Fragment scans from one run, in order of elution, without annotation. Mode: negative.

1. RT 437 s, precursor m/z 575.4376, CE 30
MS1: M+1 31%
443.089 [0.113] 334.216 [0.077] 333.212 [1.000] 321.176 [0.089] 242.222 [0.051] 241.218 [0.721] 239.203 [0.037] 96.961 [0.048] 80.965 [0.139] 78.986 [0.056]

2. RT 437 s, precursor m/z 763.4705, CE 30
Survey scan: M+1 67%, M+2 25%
630.525 [0.050] 628.528 [0.042] 627.523 [0.236] 585.303 [0.061] 269.249 [0.072] 255.233 [0.083] 202.101 [0.573] 149.061 [0.058] 117.929 [0.047] 116.929 [1.000]

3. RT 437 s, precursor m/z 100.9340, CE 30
100.934 [1.000] 89.010 [0.007] 84.903 [0.009]

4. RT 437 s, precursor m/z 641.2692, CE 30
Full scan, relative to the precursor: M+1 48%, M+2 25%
625.259 [0.063] 512.171 [0.163] 511.169 [1.000] 507.324 [0.077] 506.326 [0.139] 465.277 [0.078] 464.276 [0.161] 118.928 [0.058] 117.929 [0.173] 116.929 [0.631]

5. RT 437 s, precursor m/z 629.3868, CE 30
629.386 [0.686] 584.302 [0.253] 583.300 [1.000] 462.100 [0.102] 461.099 [0.460] 425.198 [0.126] 409.203 [0.121] 397.204 [0.045] 381.208 [0.046] 297.245 [0.037]

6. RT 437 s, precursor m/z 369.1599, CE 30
323.333 [1.000] 247.222 [0.190] 168.990 [0.544] 83.051 [0.299]

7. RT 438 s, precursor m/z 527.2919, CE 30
481.286 [0.071] 474.474 [0.020] 465.252 [0.028] 463.276 [0.026] 433.258 [0.024] 394.237 [0.047] 393.236 [0.062] 392.240 [0.137] 391.236 [1.000] 116.929 [0.173]

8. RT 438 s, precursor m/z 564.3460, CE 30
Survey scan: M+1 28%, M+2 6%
564.346 [1.000] 407.129 [0.006] 283.265 [0.006] 281.247 [0.011] 130.936 [0.005]

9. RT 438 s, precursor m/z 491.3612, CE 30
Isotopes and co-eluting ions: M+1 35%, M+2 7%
434.267 [0.131] 433.265 [1.000] 433.203 [0.014] 331.272 [0.012]

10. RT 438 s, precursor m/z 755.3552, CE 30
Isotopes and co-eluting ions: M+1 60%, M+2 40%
585.304 [0.175] 584.301 [0.185] 423.422 [0.392] 340.331 [0.504] 339.328 [0.853] 279.234 [0.463] 278.222 [0.117] 277.219 [0.177] 152.996 [0.489] 116.929 [1.000]

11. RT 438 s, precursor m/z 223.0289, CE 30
223.086 [0.007] 223.029 [1.000] 222.971 [0.008] 222.954 [0.006] 222.158 [0.005]

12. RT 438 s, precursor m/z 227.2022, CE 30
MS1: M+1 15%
227.202 [1.000]

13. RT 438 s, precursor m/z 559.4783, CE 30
391.235 [0.040] 228.206 [0.049] 227.202 [1.000]

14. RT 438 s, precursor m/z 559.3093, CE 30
559.311 [0.014] 391.234 [0.032] 228.206 [0.016] 227.202 [1.000]

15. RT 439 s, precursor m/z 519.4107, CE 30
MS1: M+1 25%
519.411 [1.000] 383.122 [0.015] 341.073 [0.030] 116.929 [0.006] 96.960 [0.020]

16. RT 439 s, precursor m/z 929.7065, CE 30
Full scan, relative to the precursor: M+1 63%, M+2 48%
645.533 [0.023] 627.256 [0.019] 557.426 [0.013] 255.234 [0.026] 227.204 [0.012] 117.930 [0.060] 116.929 [1.000] 114.934 [0.027] 99.926 [0.052] 96.961 [0.057]

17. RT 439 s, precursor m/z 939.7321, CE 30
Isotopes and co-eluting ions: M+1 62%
543.215 [0.119] 542.214 [0.106] 541.208 [0.120] 528.188 [0.140] 279.233 [0.138] 255.235 [0.080] 227.204 [0.084] 117.930 [0.090] 116.929 [1.000] 99.926 [0.080]

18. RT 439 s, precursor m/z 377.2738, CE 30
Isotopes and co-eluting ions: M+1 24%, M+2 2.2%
372.638 [1.000] 132.057 [0.883] 103.842 [0.873] 83.548 [0.881] 81.714 [0.946] 69.922 [0.973]

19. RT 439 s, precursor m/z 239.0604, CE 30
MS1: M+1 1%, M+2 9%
224.029 [0.061] 223.029 [1.000] 195.141 [0.010] 91.022 [0.052]

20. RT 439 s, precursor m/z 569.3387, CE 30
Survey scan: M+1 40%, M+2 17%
525.333 [0.052] 524.332 [0.029] 507.323 [0.038] 506.328 [0.036] 394.240 [0.043] 393.235 [0.773] 392.238 [1.000] 392.184 [0.018] 391.235 [0.571] 391.170 [0.016]

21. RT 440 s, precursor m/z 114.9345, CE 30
114.935 [1.000] 97.932 [0.022]

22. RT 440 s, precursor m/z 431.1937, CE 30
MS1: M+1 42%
431.194 [1.000] 414.187 [0.033] 413.185 [0.144] 395.175 [0.018] 205.936 [0.018] 178.911 [0.232] 177.904 [0.068] 162.916 [0.117] 160.900 [0.024] 100.934 [0.029]

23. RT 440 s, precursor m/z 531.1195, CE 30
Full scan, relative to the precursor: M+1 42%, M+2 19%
531.122 [0.086] 513.170 [0.106] 512.173 [0.078] 495.102 [0.093] 396.198 [0.076] 260.826 [0.276] 259.819 [0.390] 245.833 [0.096] 244.832 [1.000] 200.860 [0.071]

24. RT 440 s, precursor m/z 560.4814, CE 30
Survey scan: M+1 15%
392.239 [0.015] 391.236 [0.022] 383.121 [0.112] 229.209 [0.016] 228.206 [0.311] 227.202 [1.000] 227.179 [0.011] 224.190 [0.011]

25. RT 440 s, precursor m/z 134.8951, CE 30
134.895 [1.000] 102.930 [0.006]

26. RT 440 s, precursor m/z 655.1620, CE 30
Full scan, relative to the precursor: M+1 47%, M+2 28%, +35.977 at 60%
608.563 [0.193] 505.055 [0.334] 504.058 [0.263] 410.365 [0.345] 398.365 [0.343] 390.967 [0.958] 389.969 [1.000] 388.969 [0.838] 355.322 [0.480] 255.235 [0.189]

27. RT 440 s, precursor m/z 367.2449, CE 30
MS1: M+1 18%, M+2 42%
367.360 [1.000] 367.200 [0.019] 366.349 [0.005]

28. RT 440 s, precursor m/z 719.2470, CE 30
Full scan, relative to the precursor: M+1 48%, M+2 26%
673.563 [0.036] 628.522 [0.045] 583.301 [0.026] 267.235 [0.026] 255.234 [0.105] 253.218 [0.135] 241.218 [0.041] 117.929 [0.045] 116.929 [1.000] 99.926 [0.032]

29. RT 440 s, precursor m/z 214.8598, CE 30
214.860 [0.961] 198.858 [0.027] 197.881 [0.034] 197.857 [1.000] 134.008 [0.069] 116.929 [0.198] 114.935 [0.173]

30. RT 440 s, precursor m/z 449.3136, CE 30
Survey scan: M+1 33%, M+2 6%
414.191 [0.074] 405.231 [0.067] 392.221 [0.101] 391.217 [1.000] 353.344 [0.459] 331.266 [0.093] 272.035 [0.064] 271.032 [0.475] 270.036 [0.094] 269.035 [0.198]

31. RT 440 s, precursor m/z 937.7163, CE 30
612.225 [0.111] 542.214 [0.133] 541.211 [0.463] 540.204 [0.206] 526.187 [0.359] 279.234 [0.269] 269.250 [0.145] 241.219 [0.207] 116.929 [1.000] 100.934 [0.113]

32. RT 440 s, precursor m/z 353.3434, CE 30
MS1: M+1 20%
353.344 [1.000] 265.827 [0.009] 192.812 [0.009]

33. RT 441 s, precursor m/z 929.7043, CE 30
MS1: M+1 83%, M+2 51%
645.534 [0.018] 627.253 [0.014] 557.430 [0.031] 283.266 [0.014] 255.233 [0.021] 117.929 [0.046] 116.929 [1.000] 114.934 [0.029] 99.926 [0.054] 96.961 [0.060]

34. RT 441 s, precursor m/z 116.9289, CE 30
116.929 [1.000] 99.926 [0.021]

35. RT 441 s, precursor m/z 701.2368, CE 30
655.611 [0.136] 655.339 [0.172] 654.606 [0.286] 368.362 [0.096] 283.265 [0.328] 281.250 [0.340] 255.234 [0.152] 152.996 [0.211] 116.929 [1.000] 78.959 [0.097]

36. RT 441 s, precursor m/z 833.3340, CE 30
772.641 [0.086] 508.341 [0.032] 284.268 [0.059] 283.265 [0.331] 282.253 [0.179] 281.250 [1.000] 255.234 [0.039] 168.044 [0.056] 117.929 [0.031] 116.929 [0.574]

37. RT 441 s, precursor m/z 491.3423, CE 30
434.266 [0.127] 433.265 [1.000] 331.269 [0.010] 175.117 [0.011]

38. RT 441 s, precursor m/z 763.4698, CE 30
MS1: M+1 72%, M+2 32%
630.531 [0.038] 628.529 [0.039] 627.523 [0.240] 585.298 [0.054] 269.250 [0.046] 255.234 [0.069] 202.100 [0.624] 149.060 [0.054] 117.929 [0.037] 116.929 [1.000]

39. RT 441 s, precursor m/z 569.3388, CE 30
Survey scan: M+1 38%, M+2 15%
525.337 [0.050] 524.338 [0.028] 507.328 [0.034] 506.329 [0.039] 409.244 [0.015] 394.236 [0.059] 393.235 [0.854] 392.238 [1.000] 391.235 [0.672] 391.168 [0.016]

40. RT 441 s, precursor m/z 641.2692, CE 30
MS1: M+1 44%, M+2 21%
508.323 [0.026] 506.320 [0.032] 505.322 [0.184] 470.216 [0.031] 464.276 [0.017] 463.275 [0.227] 117.929 [0.032] 116.929 [1.000] 114.934 [0.018] 99.926 [0.033]

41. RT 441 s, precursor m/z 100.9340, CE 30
100.934 [1.000] 73.030 [0.013] 66.922 [0.007]

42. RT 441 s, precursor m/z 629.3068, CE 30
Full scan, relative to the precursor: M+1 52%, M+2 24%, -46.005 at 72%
584.300 [0.181] 583.300 [1.000] 582.551 [0.022] 575.184 [0.044] 462.100 [0.094] 461.099 [0.454] 451.202 [0.022] 425.199 [0.065] 409.201 [0.069] 381.207 [0.021]

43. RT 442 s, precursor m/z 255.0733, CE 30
91.011 [1.000]

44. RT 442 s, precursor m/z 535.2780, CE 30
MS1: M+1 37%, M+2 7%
535.278 [1.000] 477.201 [0.076] 458.802 [0.013] 406.942 [0.012] 347.205 [0.013] 155.862 [0.012]

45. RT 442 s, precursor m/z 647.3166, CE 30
629.525 [0.204] 628.525 [0.504] 583.299 [0.200] 469.213 [0.314] 391.226 [0.101] 256.235 [0.056] 255.234 [1.000] 152.996 [0.323] 116.929 [0.071] 78.959 [0.122]

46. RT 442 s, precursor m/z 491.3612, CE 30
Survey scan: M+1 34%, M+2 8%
434.266 [0.129] 433.264 [1.000] 331.271 [0.012]

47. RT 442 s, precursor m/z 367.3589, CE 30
367.360 [1.000] 61.936 [0.010]

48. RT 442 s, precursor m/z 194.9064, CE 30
194.906 [1.000] 176.895 [0.488] 169.499 [0.036] 130.993 [0.053] 72.632 [0.036]

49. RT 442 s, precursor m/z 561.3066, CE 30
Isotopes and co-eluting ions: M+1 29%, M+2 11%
537.850 [0.059] 391.237 [0.167] 384.122 [0.200] 383.180 [0.078] 383.121 [1.000] 354.973 [0.057] 230.205 [0.055] 228.206 [0.127] 227.202 [0.311] 118.105 [0.055]

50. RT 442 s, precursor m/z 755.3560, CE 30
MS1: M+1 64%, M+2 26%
586.304 [0.099] 585.298 [0.179] 584.301 [0.139] 423.424 [0.301] 340.330 [0.372] 339.328 [0.665] 279.233 [0.357] 277.218 [0.097] 152.997 [0.385] 116.929 [1.000]

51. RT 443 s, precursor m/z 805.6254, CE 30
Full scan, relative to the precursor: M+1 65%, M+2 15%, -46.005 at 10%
759.618 [0.038] 741.609 [0.024] 628.526 [0.196] 627.523 [1.000] 283.263 [0.018] 282.253 [0.076] 281.249 [0.165] 256.237 [0.027] 255.234 [0.082] 116.929 [0.021]

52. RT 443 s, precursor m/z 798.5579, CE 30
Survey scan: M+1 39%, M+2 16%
307.265 [0.029] 279.234 [0.027] 196.896 [0.029] 178.885 [0.016] 168.044 [0.046] 134.895 [0.020] 117.929 [0.065] 116.929 [1.000] 114.935 [0.018] 99.926 [0.039]

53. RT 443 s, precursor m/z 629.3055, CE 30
584.301 [0.183] 583.299 [1.000] 582.546 [0.029] 575.189 [0.042] 462.099 [0.098] 461.099 [0.406] 425.199 [0.049] 409.204 [0.072] 397.204 [0.022] 381.208 [0.022]

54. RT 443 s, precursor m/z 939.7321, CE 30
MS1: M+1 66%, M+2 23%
893.554 [0.078] 543.212 [0.206] 542.210 [0.159] 528.190 [0.118] 469.861 [0.059] 442.836 [0.062] 279.235 [0.118] 117.929 [0.165] 116.929 [1.000] 109.134 [0.063]

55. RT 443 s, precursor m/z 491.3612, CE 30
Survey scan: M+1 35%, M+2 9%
487.867 [0.025] 447.362 [0.029] 436.266 [0.095] 435.265 [1.000] 434.267 [0.460] 433.267 [0.036] 409.201 [0.024] 154.022 [0.024]

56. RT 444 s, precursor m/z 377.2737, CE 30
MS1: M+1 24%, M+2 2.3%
182.550 [0.904] 114.365 [1.000] 106.249 [0.905] 95.550 [0.923] 51.822 [0.880]

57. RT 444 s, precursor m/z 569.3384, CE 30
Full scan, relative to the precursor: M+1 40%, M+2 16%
525.337 [0.062] 524.336 [0.042] 507.324 [0.051] 506.326 [0.027] 458.902 [0.016] 394.238 [0.083] 393.235 [0.848] 392.238 [1.000] 391.301 [0.015] 391.235 [0.648]

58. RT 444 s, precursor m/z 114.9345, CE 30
114.934 [1.000] 97.932 [0.022]

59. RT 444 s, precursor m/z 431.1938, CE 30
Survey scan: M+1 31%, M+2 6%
431.194 [1.000] 414.184 [0.021] 413.183 [0.151] 205.935 [0.020] 179.919 [0.032] 178.912 [0.234] 177.903 [0.060] 162.917 [0.134] 160.901 [0.024] 100.934 [0.023]

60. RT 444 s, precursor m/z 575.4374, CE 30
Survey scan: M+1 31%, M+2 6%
461.104 [0.011] 443.088 [0.034] 334.214 [0.016] 333.212 [0.250] 310.993 [0.011] 242.222 [0.062] 241.218 [1.000]

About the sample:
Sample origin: Acinetobacter johnsonii
MS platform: Thermo Orbitrap Exploris 120
Study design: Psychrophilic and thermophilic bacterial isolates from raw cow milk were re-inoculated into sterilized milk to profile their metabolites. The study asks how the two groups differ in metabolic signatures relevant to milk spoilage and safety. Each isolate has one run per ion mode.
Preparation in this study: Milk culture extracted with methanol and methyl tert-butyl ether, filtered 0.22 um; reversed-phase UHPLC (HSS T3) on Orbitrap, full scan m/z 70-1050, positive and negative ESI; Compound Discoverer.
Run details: treatment: psychrophilic isolate inoculated, 6.5 C for 10 days; method: negative ion mode; material: sterilized milk culture; group: psychrophile; strain: isolate F22
Data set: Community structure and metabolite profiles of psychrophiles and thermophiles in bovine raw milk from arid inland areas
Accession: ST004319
